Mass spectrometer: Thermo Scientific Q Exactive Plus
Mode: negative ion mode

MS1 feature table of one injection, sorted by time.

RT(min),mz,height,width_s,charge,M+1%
5.44,135.045,2.2e5,4,1,9
5.44,385.090,1.9e5,3,1,20
5.44,311.114,1.5e5,4,1,14
5.44,367.103,1.4e5,19,1,23
5.44,266.067,1.3e5,4,1,14
5.44,266.028,1.2e5,4,-,-
5.44,203.033,1.2e5,4,-,-
5.44,109.029,1.1e5,4,-,-
5.44,217.027,1.0e5,4,-,-
5.44,330.203,8.7e4,3,-,-
5.45,327.109,8.9e4,4,-,-
5.47,234.081,2.6e5,4,1,9
5.47,261.088,4.7e5,4,1,13
5.47,468.220,2.5e5,8,1,23
5.47,273.008,1.5e5,4,1,11
5.47,293.124,1.1e5,4,1,14
5.49,219.028,1.5e5,3,1,11
5.50,151.040,1.1e6,3,1,8
5.50,107.050,1.9e5,4,1,9
5.50,304.978,1.0e5,4,1,8
5.50,342.131,1.8e5,3,1,16
5.50,327.072,1.3e5,16,1,16
5.50,431.213,9.8e4,9,1,21
5.51,369.119,1.8e5,3,1,18
5.51,181.014,1.4e5,4,1,9
5.51,252.088,1.0e5,3,1,13
5.51,436.184,8.9e4,8,1,21
5.54,121.029,6.2e5,13,-,-
5.54,344.183,5.7e5,4,1,16
5.54,332.125,2.4e5,3,1,16
5.54,343.199,2.0e5,6,1,15
5.54,246.098,1.1e5,4,1,12
5.56,263.140,1.0e5,4,1,17
5.56,159.066,4.6e5,7,-,-
5.56,259.072,1.4e5,3,1,13
5.57,318.110,1.1e5,5,1,15
5.59,89.024,9.9e5,38,-,-
5.59,261.124,9.5e5,30,1,14
5.59,159.066,7.4e5,2,1,7
5.59,552.202,5.3e5,16,1,27
